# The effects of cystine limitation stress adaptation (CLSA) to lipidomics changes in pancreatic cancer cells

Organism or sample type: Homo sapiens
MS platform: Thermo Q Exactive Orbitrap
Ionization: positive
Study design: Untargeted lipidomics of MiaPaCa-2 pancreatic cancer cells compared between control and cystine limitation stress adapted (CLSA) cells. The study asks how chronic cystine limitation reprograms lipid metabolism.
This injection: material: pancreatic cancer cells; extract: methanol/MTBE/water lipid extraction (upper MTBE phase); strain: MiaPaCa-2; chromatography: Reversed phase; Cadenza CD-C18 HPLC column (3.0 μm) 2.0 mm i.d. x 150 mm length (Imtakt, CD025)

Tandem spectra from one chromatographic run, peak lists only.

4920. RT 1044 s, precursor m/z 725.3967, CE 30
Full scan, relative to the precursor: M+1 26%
85.102 (16), 102.128 (100)

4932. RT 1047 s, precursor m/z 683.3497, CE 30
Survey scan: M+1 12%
60.082 (100)

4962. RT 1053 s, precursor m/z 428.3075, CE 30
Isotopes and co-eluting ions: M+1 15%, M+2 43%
88.113 (1), 102.128 (2), 428.308 (100)

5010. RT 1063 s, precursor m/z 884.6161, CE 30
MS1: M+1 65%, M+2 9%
86.097 (8), 184.073 (100)

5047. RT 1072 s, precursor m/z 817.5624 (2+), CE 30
146.982 (9), 184.074 (100), 645.486 (25), 646.489 (5), 769.478 (6)

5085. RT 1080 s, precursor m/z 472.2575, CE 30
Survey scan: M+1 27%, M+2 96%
102.128 (1), 472.257 (100)

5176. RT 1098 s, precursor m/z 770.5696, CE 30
86.097 (6), 184.073 (100)

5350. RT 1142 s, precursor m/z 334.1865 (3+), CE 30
73.065 (12), 74.097 (11), 79.055 (12), 81.071 (9), 85.029 (10), 93.070 (7), 95.050 (4), 95.086 (23), 97.065 (100), 97.256 (8), 99.045 (28), 99.081 (8), 101.060 (76), 102.128 (11), 109.065 (23), 109.102 (4), 111.044 (14), 111.081 (24), 113.060 (66), 115.076 (36), 121.065 (8), 123.081 (21), 125.060 (12), 127.076 (10), 131.070 (42), 137.096 (16), 139.075 (7), 141.091 (9), 149.060 (23), 155.107 (6), 157.086 (10), 165.091 (7), 169.086 (27), 171.102 (4), 334.185 (7)

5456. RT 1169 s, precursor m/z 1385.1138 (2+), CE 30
198.089 (67), 308.067 (6), 482.360 (13), 692.559 (83), 693.562 (100)

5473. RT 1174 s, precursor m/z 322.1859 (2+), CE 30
55.055 (10), 57.034 (86), 59.050 (9), 60.082 (15), 60.379 (8), 62.831 (9), 69.034 (32), 71.050 (11), 72.058 (9), 73.066 (13), 74.097 (32), 77.542 (9), 83.050 (15), 85.029 (18), 85.065 (13), 93.070 (10), 93.126 (9), 95.086 (44), 97.065 (64), 97.257 (95), 99.045 (100), 101.060 (14), 107.735 (8), 111.081 (86), 113.060 (72), 115.076 (32), 125.319 (9), 128.009 (9), 152.924 (8), 166.285 (9), 180.913 (8), 227.526 (8), 291.647 (8), 409.654 (9), 495.807 (8), 601.918 (10)

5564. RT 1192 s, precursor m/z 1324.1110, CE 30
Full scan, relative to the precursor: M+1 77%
184.073 (100)

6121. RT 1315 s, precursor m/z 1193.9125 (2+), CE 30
184.073 (100), 185.077 (5), 605.550 (6), 627.532 (17), 628.536 (6), 751.525 (9), 810.599 (8)

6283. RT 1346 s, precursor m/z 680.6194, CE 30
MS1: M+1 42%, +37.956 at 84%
60.082 (100), 102.128 (6)

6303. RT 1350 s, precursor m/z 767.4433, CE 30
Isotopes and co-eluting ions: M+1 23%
60.082 (100)

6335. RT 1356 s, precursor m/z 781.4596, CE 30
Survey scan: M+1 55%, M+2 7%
57.071 (6), 74.097 (100)

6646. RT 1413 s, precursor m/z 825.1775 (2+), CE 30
184.073 (100), 652.600 (29), 653.604 (12), 776.593 (14), 777.596 (6)

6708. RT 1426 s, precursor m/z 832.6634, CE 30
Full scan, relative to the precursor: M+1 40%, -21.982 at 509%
88.113 (1), 102.128 (3), 184.073 (6), 652.604 (1), 832.664 (100)

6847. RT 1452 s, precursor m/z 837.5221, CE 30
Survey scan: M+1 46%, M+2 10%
85.102 (17), 102.128 (100)

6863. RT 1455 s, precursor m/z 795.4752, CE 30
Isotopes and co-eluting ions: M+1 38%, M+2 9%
60.082 (100)

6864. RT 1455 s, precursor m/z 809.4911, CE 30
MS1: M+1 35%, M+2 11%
57.071 (5), 74.097 (100)

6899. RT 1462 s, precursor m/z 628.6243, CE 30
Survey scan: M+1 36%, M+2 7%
57.071 (5), 74.097 (100)

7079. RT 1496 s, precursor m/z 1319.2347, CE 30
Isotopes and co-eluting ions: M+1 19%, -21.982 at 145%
670.611 (100), 671.614 (99)

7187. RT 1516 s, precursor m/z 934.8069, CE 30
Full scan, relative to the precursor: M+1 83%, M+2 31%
85.102 (15), 102.128 (100)

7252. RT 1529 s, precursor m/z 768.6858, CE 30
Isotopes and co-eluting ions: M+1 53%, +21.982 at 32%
71.086 (4), 88.113 (100), 102.128 (6), 184.073 (5)

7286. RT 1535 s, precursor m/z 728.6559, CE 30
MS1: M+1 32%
85.102 (12), 102.128 (100)

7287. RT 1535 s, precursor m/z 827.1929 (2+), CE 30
146.982 (5), 184.073 (100), 185.077 (5), 654.616 (27), 655.620 (12), 778.609 (14), 779.612 (7)

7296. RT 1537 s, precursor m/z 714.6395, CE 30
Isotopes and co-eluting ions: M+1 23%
71.086 (5), 88.113 (100)

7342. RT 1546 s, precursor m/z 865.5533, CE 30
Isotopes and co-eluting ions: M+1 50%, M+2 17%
85.102 (17), 102.128 (100)

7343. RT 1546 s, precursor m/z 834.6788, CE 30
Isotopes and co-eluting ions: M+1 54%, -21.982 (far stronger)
102.128 (2), 184.074 (1), 654.616 (1), 672.628 (1), 834.679 (100)

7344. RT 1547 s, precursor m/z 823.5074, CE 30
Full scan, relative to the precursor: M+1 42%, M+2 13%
59.061 (4), 60.082 (100)

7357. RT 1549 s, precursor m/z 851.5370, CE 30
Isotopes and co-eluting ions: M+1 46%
71.086 (9), 88.113 (100)

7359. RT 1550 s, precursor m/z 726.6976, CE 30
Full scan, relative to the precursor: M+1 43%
85.102 (15), 102.128 (100)

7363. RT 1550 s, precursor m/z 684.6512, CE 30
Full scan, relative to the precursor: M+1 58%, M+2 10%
60.082 (100)

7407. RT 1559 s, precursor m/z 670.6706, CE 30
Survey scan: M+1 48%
71.086 (9), 88.113 (100)

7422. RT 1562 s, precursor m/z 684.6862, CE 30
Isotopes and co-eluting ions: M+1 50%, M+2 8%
60.082 (21), 85.102 (16), 102.128 (100)

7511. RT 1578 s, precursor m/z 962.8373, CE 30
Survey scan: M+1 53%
85.102 (15), 102.128 (100)

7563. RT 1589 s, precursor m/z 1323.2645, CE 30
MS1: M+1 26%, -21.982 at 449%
672.626 (98), 673.630 (100)

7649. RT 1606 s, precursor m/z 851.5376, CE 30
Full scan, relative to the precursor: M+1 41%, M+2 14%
60.082 (100)

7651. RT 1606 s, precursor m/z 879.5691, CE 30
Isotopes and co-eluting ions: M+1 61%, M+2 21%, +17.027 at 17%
71.086 (10), 88.113 (100)

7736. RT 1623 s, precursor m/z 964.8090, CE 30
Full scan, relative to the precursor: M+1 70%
85.102 (14), 88.113 (10), 102.128 (100)
